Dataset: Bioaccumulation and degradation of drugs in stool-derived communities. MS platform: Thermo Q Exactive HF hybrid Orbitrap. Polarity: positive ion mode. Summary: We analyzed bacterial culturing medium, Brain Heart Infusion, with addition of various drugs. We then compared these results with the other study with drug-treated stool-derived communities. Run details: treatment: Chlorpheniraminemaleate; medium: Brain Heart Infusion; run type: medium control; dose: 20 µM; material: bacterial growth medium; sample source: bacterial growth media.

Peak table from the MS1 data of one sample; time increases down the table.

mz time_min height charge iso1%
347.156 2.92 6.7e5 - -
555.205 2.92 6.7e5 - -
264.119 2.92 6.3e5 - -
283.153 2.92 6.2e5 - -
546.288 2.92 5.3e5 - -
886.415 2.92 4.5e5 - -
317.146 2.92 4.4e5 - -
590.801 2.92 4.4e5 - -
324.184 2.92 4.3e5 - -
392.166 2.92 4.1e5 - -
70.066 2.92 4.1e5 - -
253.130 2.93 4.0e6 1 11
143.105 2.93 3.8e6 - -
303.203 2.93 3.4e6 1 13
136.590 2.93 2.8e6 - -
285.203 2.93 2.6e6 - -
262.103 2.93 2.4e6 - -
161.129 2.93 1.8e6 - -
646.323 2.93 1.6e6 - -
238.092 2.93 1.6e6 - -
361.208 2.93 1.1e6 - -
381.711 2.93 1.1e6 - -
313.175 2.93 8.8e5 - -
404.251 2.93 8.6e5 - -
435.173 2.93 8.0e5 - -
322.180 2.93 6.6e5 - -
432.244 2.93 6.2e5 - -
353.156 2.93 4.8e5 - -
125.071 2.93 4.8e5 - -
700.327 2.93 4.3e5 - -
445.277 2.93 4.2e5 - -
349.172 2.93 4.2e5 - -
476.272 2.93 4.2e5 - -
432.259 2.93 4.0e5 - -
484.251 2.93 3.7e5 - -
472.276 2.93 3.5e5 - -
279.198 2.93 3.5e5 - -
762.416 2.93 3.4e5 - -
272.172 2.93 3.9e6 1 16
364.065 2.93 3.7e6 - -
476.199 2.93 3.2e6 1 19
589.310 2.93 1.2e6 2 74
361.220 2.93 1.2e6 - -
695.673 2.93 1.1e6 3 111
440.238 2.93 8.6e5 - -
436.241 2.93 8.1e5 - -
400.719 2.93 7.7e5 - -
152.057 2.93 7.1e5 - -
251.192 2.93 6.7e5 - -
389.167 2.93 6.5e5 - -
334.180 2.93 5.8e5 - -
342.177 2.93 5.6e5 - -
533.294 2.93 5.0e5 - -
249.158 2.93 4.6e5 - -
395.204 2.93 4.3e5 - -
195.123 2.93 4.2e5 - -
633.346 2.93 3.3e5 - -
157.074 2.94 3.2e6 - -
234.108 2.94 2.9e6 - -
446.261 2.94 2.8e6 1 16
95.061 2.94 1.0e6 - -
221.077 2.94 9.4e5 - -
83.061 2.94 7.9e5 - -
93.045 2.94 7.5e5 - -
265.239 2.94 5.7e5 - -
675.331 2.95 1.7e6 1 24
675.284 2.95 1.4e6 1 35
260.172 2.95 1.3e6 - -
261.120 2.95 1.2e6 - -
414.246 2.95 1.1e6 - -
112.087 2.95 1.0e6 - -
193.082 2.95 9.1e5 - -
574.807 2.95 8.8e5 2 60
290.207 2.95 7.5e5 - -
427.230 2.95 6.3e5 - -
272.190 2.95 6.2e5 - -
111.056 2.95 4.3e5 - -
158.092 2.95 3.2e6 - -
257.197 2.95 1.7e6 - -
118.065 2.95 1.6e6 - -
336.140 2.95 1.5e6 - -
322.708 2.95 1.4e6 - -
400.230 2.95 1.2e6 - -
175.770 2.95 1.1e6 - -
252.135 2.95 1.1e6 - -
181.157 2.95 1.1e6 - -
174.472 2.95 1.0e6 - -
388.230 2.95 8.1e5 - -
197.101 2.95 5.7e5 - -
690.368 2.95 4.6e5 - -
131.129 2.95 3.4e5 - -
457.277 2.96 2.3e6 - -
263.087 2.96 2.0e6 - -
577.247 2.96 1.9e6 - -
315.203 2.96 1.5e6 - -
582.302 2.96 1.5e6 - -
174.135 2.96 1.1e6 - -
669.352 2.96 9.8e5 - -
315.713 2.96 8.9e5 - -
734.871 2.96 7.4e5 - -
371.663 2.96 6.8e5 - -
335.156 2.96 4.7e5 - -
317.193 2.97 2.3e6 - -
372.224 2.97 2.3e6 1 28
293.218 2.97 1.7e6 - -
101.108 2.97 1.1e6 - -
131.084 2.97 1.0e6 - -
438.736 2.97 1.0e6 - -
191.066 2.97 9.3e5 - -
92.131 2.97 9.0e5 - -
611.305 2.97 5.6e5 2 111
430.241 2.97 3.3e6 - -
138.137 2.97 2.9e6 - -
494.309 2.97 2.7e6 1 29
70.066 2.97 1.7e6 - -
313.187 2.97 1.4e6 - -
360.224 2.97 1.3e6 - -
112.076 2.97 1.2e6 - -
258.187 2.97 7.0e5 - -
329.194 2.97 6.8e5 - -
102.092 2.97 6.6e5 - -
431.261 2.97 6.3e5 - -
434.261 2.97 4.4e5 - -
490.215 2.98 3.7e6 1 19
257.234 2.98 3.4e6 - -
289.187 2.98 3.0e6 - -
213.098 2.98 2.9e6 - -
396.237 2.98 2.8e6 2 38
247.658 2.98 2.3e6 - -
257.179 2.98 1.2e6 - -
533.275 2.98 1.1e6 - -
493.178 2.98 9.6e5 - -
390.235 2.98 9.4e5 - -
229.676 2.98 7.2e5 - -
669.853 2.98 7.1e5 - -
402.234 2.98 6.7e5 - -
207.627 2.98 6.5e5 - -
113.071 2.98 6.2e5 - -
460.251 2.98 4.9e5 - -
503.282 2.98 4.8e5 - -
425.262 2.98 4.1e5 - -
98.060 2.98 3.6e5 - -
257.124 2.99 2.2e6 - -
285.119 2.99 1.8e6 - -
391.201 2.99 1.7e6 1 30
260.053 2.99 1.1e6 - -
347.204 2.99 1.1e6 - -
558.324 2.99 8.8e5 - -
411.217 2.99 8.1e5 - -
231.623 2.99 7.6e5 - -
408.234 2.99 6.9e5 - -
447.257 2.99 6.7e5 - -
219.147 2.99 6.6e5 - -
517.274 2.99 5.6e5 - -
213.135 2.99 5.0e5 - -
311.863 2.99 4.5e5 - -
475.288 2.99 3.9e5 - -
64.088 2.99 3.5e5 - -
321.141 2.99 3.2e6 - -
391.146 2.99 2.2e6 - -
262.103 2.99 1.5e6 - -
522.764 2.99 1.5e6 2 63
657.328 2.99 1.2e6 2 65
695.342 2.99 8.7e5 - -
249.072 2.99 8.4e5 - -
534.252 2.99 8.0e5 - -
477.751 2.99 6.5e5 2 69
64.033 2.99 5.0e5 - -
439.590 2.99 4.9e5 - -
437.246 2.99 4.7e5 - -
318.178 2.99 4.2e5 - -
347.193 3.00 3.3e6 1 13
208.653 3.00 3.0e6 2 17
319.198 3.00 2.1e6 - -
318.130 3.00 1.8e6 - -
375.199 3.00 1.6e6 - -
388.292 3.00 1.4e6 1 27
222.656 3.00 1.3e6 - -
219.134 3.00 1.2e6 - -
416.298 3.00 1.2e6 1 22
416.225 3.00 1.2e6 - -
489.267 3.00 1.2e6 - -
314.146 3.00 9.3e5 - -
376.146 3.00 8.0e5 - -
225.645 3.00 7.3e5 - -
226.082 3.00 6.5e5 - -
418.229 3.00 6.4e5 - -
267.156 3.00 6.0e5 - -
406.158 3.00 5.9e5 - -
340.198 3.00 5.1e5 - -
474.256 3.00 4.9e5 - -
461.272 3.00 4.7e5 - -
291.174 3.00 4.6e5 - -
287.148 3.00 4.2e5 - -
258.175 3.00 3.8e5 - -
358.209 3.00 3.5e5 - -
99.092 3.00 3.4e5 - -
266.179 3.01 2.7e6 2 28
251.167 3.01 1.9e6 - -
333.188 3.01 1.8e6 - -
319.161 3.01 1.8e6 - -
294.148 3.01 1.5e6 - -
473.272 3.01 1.3e6 - -
194.650 3.01 1.3e6 - -
221.077 3.01 1.2e6 - -
662.318 3.01 9.3e5 2 117
578.796 3.01 9.2e5 2 52
230.168 3.01 7.8e5 - -
244.172 3.01 7.1e5 - -
374.215 3.01 6.8e5 - -
233.125 3.01 6.6e5 - -
322.155 3.01 6.0e5 - -
445.313 3.01 5.6e5 - -
377.215 3.01 4.9e5 - -
588.293 3.01 4.6e5 1 40
459.329 3.01 3.8e5 - -
214.101 3.01 3.6e5 - -
270.120 3.02 2.7e6 - -
649.820 3.02 1.5e6 2 60
467.741 3.02 1.0e6 2 55
163.108 3.02 9.2e5 - -
523.753 3.02 8.8e5 2 59
409.735 3.02 7.3e5 2 35
429.246 3.02 6.1e5 - -
349.207 3.02 5.8e5 - -
287.244 3.02 5.2e5 - -
127.087 3.02 4.3e5 - -
448.240 3.02 4.1e5 - -
434.237 3.02 3.4e5 - -
327.682 3.02 4.4e6 2 34
377.131 3.02 3.8e6 1 15
338.513 3.02 1.6e6 3 64
361.183 3.02 1.5e6 - -
215.648 3.02 1.1e6 - -
277.151 3.02 1.1e6 - -
346.209 3.02 1.0e6 - -
237.176 3.02 8.9e5 - -
473.345 3.02 8.4e5 - -
244.124 3.02 8.4e5 - -
360.199 3.02 7.3e5 - -
654.357 3.02 7.2e5 - -
287.673 3.02 6.5e5 - -
405.210 3.02 5.9e5 - -
279.677 3.02 5.7e5 - -
414.217 3.02 5.5e5 2 58
256.645 3.02 4.5e5 - -
315.688 3.02 4.2e5 - -
98.594 3.02 3.8e5 - -
459.256 3.02 3.6e5 - -
591.294 3.03 3.9e6 2 59
387.713 3.03 2.5e6 2 42
199.132 3.03 1.6e6 2 20
205.118 3.03 1.3e6 - -
551.231 3.03 1.1e6 1 29
271.104 3.03 1.1e6 - -
377.203 3.03 1.1e6 - -
526.773 3.03 7.3e5 2 70
618.310 3.03 7.1e5 - -
287.177 3.03 6.3e5 2 57
363.199 3.03 6.3e5 - -
408.209 3.03 5.0e5 - -
294.690 3.03 4.5e5 - -
258.679 3.03 4.4e5 - -
292.164 3.03 4.2e5 - -
525.315 3.03 4.2e5 - -
238.155 3.03 3.9e5 - -
487.242 3.03 3.9e5 - -
390.210 3.03 3.4e5 - -
373.683 3.03 3.4e5 - -
397.256 3.04 4.4e6 1 19
290.146 3.04 3.5e6 - -
289.162 3.04 3.2e6 1 13
201.645 3.04 1.6e6 2 17
325.148 3.04 1.4e6 2 31
295.150 3.04 1.4e6 1 14
335.193 3.04 1.3e6 1 24
374.276 3.04 1.2e6 1 22
404.227 3.04 1.2e6 2 32
376.219 3.04 1.0e6 - -
380.203 3.04 1.0e6 - -
213.207 3.04 9.9e5 - -
252.169 3.04 7.6e5 - -
252.163 3.04 7.6e5 - -
402.283 3.04 6.9e5 - -
383.240 3.04 6.5e5 - -
391.194 3.04 6.3e5 - -
273.174 3.04 6.3e5 - -
298.685 3.04 5.9e5 - -
489.115 3.04 5.7e5 - -
366.214 3.04 4.4e5 - -
307.205 3.04 4.4e5 - -
434.223 3.04 3.7e5 - -
369.735 3.04 3.3e5 - -
404.214 3.04 3.9e6 1 14
517.335 3.04 3.0e6 1 24
518.265 3.04 2.3e6 2 54
363.188 3.04 1.4e6 - -
332.193 3.04 1.0e6 - -
187.642 3.04 9.4e5 - -
432.220 3.04 8.4e5 - -
237.163 3.04 8.0e5 2 28
309.695 3.04 6.0e5 - -
319.173 3.04 5.7e5 - -
410.214 3.04 4.9e5 - -
251.670 3.04 4.4e5 - -
418.204 3.04 4.2e5 - -
533.948 3.04 3.6e5 - -
419.213 3.04 3.6e5 - -
325.167 3.04 3.5e5 - -
347.168 3.04 3.4e5 - -
362.204 3.05 1.9e6 - -
146.165 3.05 1.9e6 - -
266.166 3.05 1.4e6 2 25
391.182 3.05 6.8e5 - -
623.215 3.05 5.5e5 - -
272.682 3.05 5.0e5 - -
349.172 3.06 1.9e6 1 12
390.198 3.06 1.3e6 - -
173.134 3.06 9.1e5 - -
238.166 3.06 6.3e5 2 31
377.167 3.06 5.4e5 - -
518.247 3.06 5.2e5 1 43
401.895 3.06 4.9e5 3 62
551.195 3.06 4.6e5 - -
265.674 3.06 4.3e5 - -
388.713 3.06 3.7e5 - -
389.215 3.06 3.5e5 - -
293.136 3.06 3.4e5 - -
401.263 3.06 3.4e5 2 78
491.788 3.06 1.8e6 2 51
259.627 3.06 1.3e6 2 22
300.197 3.06 5.1e5 2 36
515.263 3.06 4.8e5 2 52
587.802 3.06 3.9e5 2 69
631.368 3.06 3.8e5 1 28
250.159 3.06 3.4e5 - -
308.159 3.06 3.3e5 - -
200.637 3.07 6.6e5 - -
156.593 3.07 6.2e5 - -
328.194 3.07 6.0e5 3 51
420.714 3.07 5.8e5 2 58
373.178 3.07 4.5e5 - -
587.310 3.07 4.2e5 - -
151.035 3.08 1.0e6 1 11
142.590 3.08 6.5e5 - -
380.217 3.09 9.0e5 2 41
187.629 3.09 5.8e5 - -
201.632 3.09 3.9e5 - -
261.037 3.09 3.9e5 - -
173.626 3.09 3.8e5 2 25
166.114 3.10 1.2e6 - -
352.118 3.10 8.7e5 1 12
152.111 3.10 7.7e5 2 14
202.635 3.10 4.1e5 - -
477.773 3.10 3.7e5 - -
374.251 3.10 3.6e5 - -
216.632 3.10 3.4e5 - -
275.208 3.11 3.5e6 1 12
303.214 3.11 2.3e6 1 13
346.245 3.11 6.4e5 1 17
312.178 3.11 4.9e5 - -
376.256 3.11 3.9e5 - -
216.140 3.11 3.6e5 - -
143.597 3.11 3.4e5 - -
72.081 3.11 1.7e6 - -
266.658 3.11 1.1e6 2 28
412.231 3.11 5.0e5 - -
230.143 3.11 3.6e5 - -
532.309 3.12 5.7e5 1 23
362.240 3.12 3.6e5 1 16
118.065 3.13 1.5e6 - -
357.694 3.13 8.0e5 2 39
380.235 3.14 4.0e5 2 53
146.165 3.14 4.0e6 - -
322.175 3.15 5.2e5 2 41
426.223 3.16 9.7e5 2 51
390.704 3.16 2.1e6 2 40
84.081 3.16 8.7e5 - -
284.484 3.16 3.7e5 3 35
260.805 3.17 4.5e5 3 42
308.218 3.17 3.6e5 - -
72.081 3.19 2.1e6 - -
116.071 3.20 2.6e6 - -
118.065 3.20 1.9e6 - -
129.139 3.21 3.8e5 - -
72.081 3.23 2.3e6 - -
104.071 3.23 1.4e6 - -
203.223 3.23 3.7e5 - -
74.097 3.25 1.4e6 - -
167.013 3.26 8.2e5 - -
147.169 3.26 4.5e5 - -
74.097 3.27 1.4e6 - -
104.071 3.30 1.1e6 - -
125.986 3.30 1.1e6 - -
214.080 3.30 4.7e5 - -
118.065 3.31 2.3e6 - -
60.045 3.31 1.2e6 - -
104.071 3.32 1.3e6 - -
100.076 3.32 1.2e6 - -
86.060 3.32 1.1e6 - -
